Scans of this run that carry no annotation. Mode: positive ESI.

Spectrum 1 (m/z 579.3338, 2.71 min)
mz <- c(87.0429, 89.0582, 102.0669, 111.0714, 117.0899, 124.0802, 131.0682, 133.0846, 134.0868, 144.0761, 146.0914, 166.0887, 174.0725, 177.1116, 178.1160, 221.1375, 239.1481, 271.0619, 283.1769, 569.3116)
i <- c(57, 348, 209, 45, 68, 103, 63, 999, 53, 96, 49, 48, 41, 419, 48, 119, 42, 44, 51, 48)

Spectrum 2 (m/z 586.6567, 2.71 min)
mz <- c(89.0584, 102.0658, 124.0809, 131.0688, 133.0849, 134.0893, 144.0763, 146.0921, 166.0894, 168.1066, 177.1117, 178.1149, 188.1022, 210.1147, 221.1377, 283.1748, 331.1703, 349.1837, 393.2091, 419.2265, 437.2359, 481.2629, 525.2861, 558.0233, 569.3124, 584.6555, 584.9870, 586.6592)
i <- c(205, 220, 152, 73, 999, 61, 245, 116, 148, 63, 619, 64, 141, 75, 188, 66, 61, 77, 118, 62, 88, 100, 87, 57, 76, 169, 205, 801)

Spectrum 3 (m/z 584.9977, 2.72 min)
mz <- c(89.0576, 102.0652, 113.0595, 117.0894, 124.0796, 131.0674, 133.0848, 134.0897, 144.0767, 146.0932, 166.0901, 168.1069, 177.1111, 178.1133, 188.1017, 199.0955, 221.1378, 243.1187, 283.1725, 305.1607, 349.1831, 375.1969, 393.2106, 419.2261, 437.2374, 481.2622, 507.2770, 525.2859, 558.0187, 569.3140, 584.9901)
i <- c(245, 150, 55, 63, 113, 53, 999, 56, 243, 113, 162, 68, 638, 73, 88, 69, 237, 53, 54, 60, 90, 63, 125, 57, 114, 91, 54, 125, 57, 92, 118)

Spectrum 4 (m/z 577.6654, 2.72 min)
mz <- c(87.0433, 89.0581, 102.0657, 117.0911, 124.0799, 131.0701, 133.0846, 134.0884, 146.0940, 177.1116, 178.1157, 188.1039, 221.1401, 239.1491, 283.1758, 435.2334)
i <- c(132, 353, 173, 61, 109, 67, 999, 116, 40, 565, 53, 41, 173, 67, 49, 42)

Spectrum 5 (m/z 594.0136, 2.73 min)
mz <- c(87.0413, 89.0584, 102.0663, 111.0720, 117.0912, 124.0804, 131.0697, 133.0850, 134.0885, 146.0927, 166.0875, 175.0936, 177.1115, 178.1150, 221.1373, 283.1758)
i <- c(123, 343, 130, 69, 51, 90, 44, 999, 68, 88, 57, 42, 399, 62, 132, 64)

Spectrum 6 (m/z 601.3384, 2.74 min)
mz <- c(87.0427, 89.0577, 102.0672, 117.0896, 124.0799, 131.0696, 133.0851, 134.0857, 144.0772, 146.0929, 166.0902, 177.1117, 178.1146, 188.1009, 210.1156, 221.1393, 283.1748, 305.1529, 349.1833, 393.2066, 419.2227, 437.2376, 481.2605, 525.2903, 569.3140, 599.3268, 599.6650, 601.3339)
i <- c(55, 240, 134, 76, 84, 61, 999, 73, 138, 127, 135, 742, 65, 120, 72, 165, 65, 55, 94, 128, 55, 107, 105, 75, 95, 96, 127, 442)

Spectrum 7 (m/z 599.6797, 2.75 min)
mz <- c(87.0431, 89.0581, 102.0656, 124.0792, 133.0852, 144.0765, 159.0996, 166.0926, 168.1004, 177.1124, 178.1157, 188.1027, 199.0934, 199.1241, 221.1365, 239.1456, 283.1759, 287.1442, 305.1548, 331.1775, 349.1857, 375.2006, 393.2142, 437.2358, 438.2328, 463.2538, 479.2413, 481.2593, 525.2911, 569.3138)
i <- c(57, 243, 160, 112, 999, 159, 64, 80, 69, 608, 55, 194, 75, 54, 251, 65, 90, 85, 70, 56, 133, 69, 140, 79, 56, 73, 75, 98, 125, 103)

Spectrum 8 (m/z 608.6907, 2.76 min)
mz <- c(80.0536, 87.0431, 89.0582, 102.0660, 111.0694, 113.0595, 117.0883, 124.0793, 131.0690, 133.0847, 134.0890, 144.0766, 146.0912, 155.0960, 159.1005, 177.1120, 180.0997, 221.1402, 239.1534, 243.1188, 265.1651, 283.1747, 330.0958, 358.1877, 393.2099, 481.2634)
i <- c(66, 92, 382, 128, 42, 65, 86, 47, 49, 999, 65, 75, 45, 60, 57, 512, 81, 97, 54, 48, 49, 68, 51, 41, 43, 42)

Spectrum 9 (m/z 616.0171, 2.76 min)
mz <- c(89.0576, 102.0665, 117.0881, 124.0775, 131.0677, 133.0848, 134.0867, 144.0773, 146.0920, 166.0902, 177.1114, 178.1134, 188.1039, 199.0944, 210.1185, 221.1382, 243.1184, 265.1729, 283.1770, 287.1483, 305.1617, 349.1781, 375.2000, 393.2105, 437.2331, 438.2440, 481.2584, 525.2866, 569.3212, 613.3365, 614.3275, 616.0162)
i <- c(243, 74, 49, 72, 80, 999, 131, 190, 107, 84, 588, 85, 193, 115, 55, 200, 49, 66, 50, 58, 57, 83, 56, 106, 103, 50, 98, 121, 75, 82, 52, 174)

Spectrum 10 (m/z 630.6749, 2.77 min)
mz <- c(87.0440, 89.0577, 102.0669, 124.0778, 131.0699, 133.0848, 134.0879, 144.0752, 146.0936, 166.0907, 168.1096, 177.1106, 188.1041, 199.0927, 204.0755, 210.1111, 221.1411, 233.0699, 243.1203, 283.1738, 287.1455, 331.1714, 375.2023, 393.2097, 437.2343, 463.2508, 481.2633, 525.2872, 569.3139, 613.3376, 628.6812, 629.0183)
i <- c(71, 262, 68, 102, 78, 999, 107, 350, 112, 184, 78, 829, 288, 87, 69, 102, 195, 65, 69, 108, 65, 110, 89, 125, 93, 76, 138, 73, 119, 98, 119, 118)

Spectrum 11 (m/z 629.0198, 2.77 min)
mz <- c(89.0580, 117.0921, 133.0851, 134.0901, 144.0768, 146.0939, 166.0889, 175.0947, 177.1106, 178.1147, 188.1031, 199.0925, 210.1211, 219.1228, 221.1356, 239.1479, 243.1172, 283.1731, 349.1835, 375.1958, 393.2084, 414.2931, 437.2318, 481.2633, 507.2754, 525.2873, 569.3061, 611.3287, 613.3425)
i <- c(223, 65, 999, 55, 177, 93, 112, 108, 696, 118, 278, 111, 76, 54, 248, 75, 108, 138, 67, 73, 105, 50, 85, 90, 60, 76, 67, 52, 101)

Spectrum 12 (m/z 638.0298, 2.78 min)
mz <- c(89.0590, 102.0651, 115.0702, 117.0919, 124.0781, 131.0687, 133.0848, 134.0898, 144.0740, 146.0941, 159.1006, 166.0872, 168.1068, 177.1115, 178.1146, 188.1013, 196.0843, 199.0933, 210.1173, 221.1359, 222.1405, 239.1476, 265.1714, 276.1555, 277.0959, 283.1721, 287.1462, 349.1873, 391.1937, 393.2066, 435.2174, 481.2662, 525.2838, 569.3161, 582.0187, 602.0141)
i <- c(393, 109, 41, 61, 126, 156, 999, 81, 179, 59, 41, 107, 76, 786, 65, 146, 74, 49, 66, 232, 51, 47, 41, 42, 58, 83, 61, 47, 74, 50, 91, 63, 42, 48, 62, 161)

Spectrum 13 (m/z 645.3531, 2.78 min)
mz <- c(89.0579, 102.0660, 115.0735, 124.0768, 133.0841, 134.0898, 144.0763, 166.0900, 175.0970, 177.1126, 178.1151, 188.1025, 190.1199, 210.1168, 221.1391, 243.1196, 265.1608, 283.1758, 309.1902, 331.1780, 375.2031, 393.2153, 437.2371, 481.2623, 523.2755, 525.2904, 526.2850, 569.3133, 613.3360, 643.6932)
i <- c(187, 111, 54, 88, 999, 63, 217, 147, 66, 707, 80, 122, 96, 72, 185, 64, 68, 116, 77, 73, 56, 72, 110, 91, 65, 99, 58, 186, 104, 97)

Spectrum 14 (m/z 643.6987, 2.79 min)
mz <- c(87.0433, 89.0575, 102.0643, 113.0575, 117.0888, 131.0678, 133.0836, 144.0750, 146.0922, 166.0880, 175.0935, 177.1122, 188.1019, 221.1380, 239.1458, 243.1233, 283.1768, 309.1956, 349.1831, 393.2087, 479.2414, 481.2550, 525.2958, 569.3158, 602.0250, 639.3649)
i <- c(85, 320, 267, 68, 99, 116, 999, 286, 123, 146, 101, 892, 124, 340, 69, 90, 164, 117, 109, 80, 99, 131, 69, 99, 365, 83)

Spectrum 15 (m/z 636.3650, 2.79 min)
mz <- c(87.0428, 89.0582, 102.0631, 117.0886, 131.0700, 133.0848, 134.0868, 135.0931, 152.0375, 166.0880, 177.1101, 178.1172, 203.1279, 217.0845, 221.1393, 234.0658, 239.1471, 243.0489, 243.0727, 248.0298, 251.0802, 263.0559, 265.1662, 283.1713, 287.1439, 305.1540, 339.2252, 371.2015, 393.2038, 419.2208, 437.2152, 525.2933, 550.9904, 567.3073, 613.3423, 614.6759)
i <- c(75, 276, 124, 101, 58, 999, 57, 50, 42, 94, 556, 73, 69, 50, 294, 56, 184, 46, 44, 55, 49, 49, 44, 94, 55, 54, 46, 48, 43, 82, 79, 87, 50, 74, 58, 50)

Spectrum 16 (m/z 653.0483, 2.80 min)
mz <- c(87.0387, 89.0565, 102.0669, 113.0609, 117.0943, 121.0618, 131.0698, 133.0853, 134.0947, 144.0796, 146.0991, 147.1206, 155.0977, 166.0904, 177.1125, 178.1184, 203.0701, 221.1371, 239.1543, 283.1821, 287.1409, 293.0764, 331.1708, 349.1803, 393.2101, 437.2371, 602.0231, 613.3342)
i <- c(41, 201, 101, 97, 62, 44, 83, 999, 58, 61, 57, 42, 49, 75, 560, 64, 42, 86, 53, 83, 42, 41, 67, 50, 67, 47, 47, 43)

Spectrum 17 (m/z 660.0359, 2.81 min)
mz <- c(87.0455, 89.0590, 117.0919, 123.0704, 133.0842, 134.0831, 159.1032, 160.0551, 166.0777, 177.1129, 178.1160, 188.1022, 189.0999, 212.1360, 221.1338, 232.1302, 247.0751, 277.0943, 283.1764, 305.1603, 347.1307, 349.1805, 393.2132, 415.1798, 419.2195, 435.2210, 479.2529, 481.2152, 481.2665, 507.2836, 551.2977, 569.3212, 602.0258, 603.3071, 613.3450, 657.9927)
i <- c(82, 245, 91, 83, 999, 60, 77, 62, 63, 621, 71, 97, 57, 75, 177, 64, 58, 67, 102, 118, 64, 130, 96, 69, 63, 59, 69, 69, 108, 78, 84, 78, 145, 71, 72, 58)

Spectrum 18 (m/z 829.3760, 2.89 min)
mz <- c(250.1542, 251.1567, 282.1133, 310.1882, 312.2124, 338.1855, 356.1968, 474.2043)
i <- c(999, 193, 50, 134, 54, 134, 98, 76)

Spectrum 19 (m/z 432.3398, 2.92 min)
mz <- c(84.0715, 107.0815, 110.0689, 112.0755, 114.0934, 121.0992, 123.0777, 124.1120, 135.1144, 161.1328, 163.1405, 173.1299, 196.0850, 215.1767, 255.2120, 273.2238, 370.1481, 398.3352, 399.3570, 414.3384, 415.3386, 416.3552, 417.3540, 430.3353)
i <- c(40, 50, 50, 180, 40, 53, 46, 55, 56, 135, 40, 55, 49, 67, 146, 58, 40, 169, 45, 999, 431, 589, 108, 89)

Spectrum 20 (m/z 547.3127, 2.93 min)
mz <- c(87.0433, 164.0725, 211.9295, 299.1759, 300.1824, 301.1882, 343.1387, 422.2466, 423.2473, 424.2556, 426.2748)
i <- c(57, 43, 61, 999, 424, 163, 66, 100, 163, 236, 67)

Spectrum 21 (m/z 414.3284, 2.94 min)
mz <- c(84.0797, 98.0915, 112.0716, 123.0408, 145.0993, 147.1184, 149.1332, 152.9908, 161.1320, 201.1577, 207.1008, 251.0905, 255.2138, 275.0786, 288.1277, 331.2149, 339.2175, 342.1767)
i <- c(565, 350, 999, 741, 622, 434, 307, 357, 396, 377, 330, 304, 599, 296, 392, 373, 319, 315)

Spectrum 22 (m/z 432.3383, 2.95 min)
mz <- c(112.0739, 161.1323, 414.3366, 415.3383)
i <- c(217, 76, 999, 287)

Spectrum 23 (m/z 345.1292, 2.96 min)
mz <- c(165.0682, 166.0768, 167.0796, 193.0744, 201.0458, 202.0497, 203.0438)
i <- c(222, 597, 77, 44, 999, 123, 309)

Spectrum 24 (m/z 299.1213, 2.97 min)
mz <- c(103.0532, 105.0687, 107.0472, 108.0500, 117.0681, 121.0631, 133.0301, 133.0631, 134.0666, 144.0583, 145.0631, 155.0595, 159.0775, 160.0813, 175.0281, 187.0719, 217.0977, 220.0894, 244.0862, 245.0947, 246.1013, 248.0804, 261.0969, 263.1018)
i <- c(59, 168, 999, 73, 45, 67, 47, 820, 43, 41, 424, 54, 111, 67, 43, 41, 55, 88, 51, 137, 78, 85, 50, 44)

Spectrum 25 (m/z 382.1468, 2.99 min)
mz <- c(182.0491, 183.0509, 194.0500, 250.1113, 251.1137)
i <- c(999, 89, 271, 498, 57)

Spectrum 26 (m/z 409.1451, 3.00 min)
mz <- c(142.0634, 148.0373, 149.0164, 165.0102, 167.0092, 170.0594, 176.0319, 178.0409, 180.0358, 202.0884, 206.0362, 207.0388, 208.0372, 208.0598, 209.0610, 220.0528, 221.0568, 222.0504, 224.0696, 232.0536, 238.0634, 240.0606, 248.0469, 250.0452, 260.0462, 261.0505, 276.0788, 288.0471, 294.0858, 303.0877, 306.0513, 334.0823, 335.0825, 336.0832, 339.2182, 377.1252)
i <- c(101, 83, 84, 318, 87, 389, 105, 147, 158, 100, 999, 101, 294, 839, 119, 776, 215, 202, 97, 206, 671, 111, 431, 86, 220, 134, 147, 105, 235, 124, 106, 448, 88, 120, 218, 156)

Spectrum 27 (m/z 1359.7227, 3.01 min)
mz <- c(173.1302, 187.1476, 189.1636, 191.1405, 191.1791, 201.1636, 203.1784, 235.1319, 245.1908, 247.1695, 391.2998, 392.3047, 393.3120, 407.2945, 409.3093, 419.2948, 435.2871, 436.2915, 437.3048, 438.3077, 439.3178, 451.2840, 453.3002, 454.3031, 455.3146, 456.3189, 465.2983, 471.3113, 481.2953, 482.2942, 483.3079, 499.3060, 501.3232, 517.3137, 953.6152, 954.6194)
i <- c(77, 196, 94, 79, 107, 275, 237, 340, 70, 110, 271, 93, 69, 79, 173, 227, 228, 68, 999, 314, 107, 107, 309, 108, 584, 156, 214, 114, 323, 94, 143, 105, 64, 80, 104, 69)

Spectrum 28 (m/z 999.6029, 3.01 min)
mz <- c(119.0837, 173.1304, 175.1462, 185.1327, 187.1468, 189.1636, 191.1424, 191.1808, 199.1467, 201.1626, 202.1654, 203.1428, 203.1791, 217.1547, 235.1326, 247.1688, 259.1659, 389.2861, 391.3004, 392.3025, 407.2957, 409.3106, 419.2926, 435.2871, 437.3055, 438.3094, 439.3181, 451.2860, 453.2994, 454.3029, 455.3148, 456.3213, 465.2988, 471.3079, 481.2962, 482.3001)
i <- c(91, 171, 119, 82, 299, 217, 189, 111, 90, 401, 79, 74, 205, 80, 504, 133, 88, 76, 414, 114, 96, 249, 211, 274, 999, 262, 129, 111, 285, 101, 498, 119, 106, 114, 363, 130)

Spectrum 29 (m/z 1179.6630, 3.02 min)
mz <- c(185.1320, 187.1479, 189.1628, 191.1439, 199.1494, 201.1624, 203.1798, 233.1539, 235.1318, 247.1689, 259.1697, 391.2996, 392.3021, 393.3162, 407.2975, 409.3097, 410.3168, 417.2775, 419.2938, 435.2883, 436.2916, 437.3051, 438.3094, 439.3154, 451.2836, 453.2984, 454.3040, 455.3141, 456.3186, 465.3005, 471.3092, 481.2950, 482.2955, 483.3079, 499.3038, 501.3207)
i <- c(93, 295, 97, 104, 103, 322, 151, 96, 115, 147, 155, 433, 110, 123, 126, 395, 107, 95, 317, 336, 91, 999, 226, 103, 156, 512, 130, 876, 289, 157, 216, 541, 144, 102, 162, 90)

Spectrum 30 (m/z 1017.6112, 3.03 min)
mz <- c(161.1302, 175.1467, 185.1274, 187.1459, 189.1636, 191.1465, 191.1812, 199.1460, 201.1620, 203.1770, 223.1667, 235.1299, 259.1721, 391.3021, 392.3032, 405.2787, 407.2968, 409.3098, 410.3098, 417.2804, 419.2938, 423.2874, 435.2879, 436.2900, 437.2666, 437.3063, 438.3073, 451.2864, 453.2995, 455.3141, 456.3161, 471.3088, 481.2967, 482.2984, 483.3106, 499.3141)
i <- c(177, 194, 269, 691, 227, 152, 153, 243, 648, 185, 155, 277, 226, 553, 206, 226, 171, 679, 229, 171, 316, 165, 427, 241, 172, 824, 279, 311, 638, 999, 316, 228, 524, 145, 171, 213)

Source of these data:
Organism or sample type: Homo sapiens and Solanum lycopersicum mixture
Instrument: maXis
Preparation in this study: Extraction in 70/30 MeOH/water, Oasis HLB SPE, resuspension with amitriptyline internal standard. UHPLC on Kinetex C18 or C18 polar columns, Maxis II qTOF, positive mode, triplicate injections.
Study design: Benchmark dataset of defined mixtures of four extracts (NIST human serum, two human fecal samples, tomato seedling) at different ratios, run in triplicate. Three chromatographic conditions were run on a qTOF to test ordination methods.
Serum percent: 50
Material: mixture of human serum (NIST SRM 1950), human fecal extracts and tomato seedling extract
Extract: 70/30 methanol/water, SPE Oasis HLB
Title: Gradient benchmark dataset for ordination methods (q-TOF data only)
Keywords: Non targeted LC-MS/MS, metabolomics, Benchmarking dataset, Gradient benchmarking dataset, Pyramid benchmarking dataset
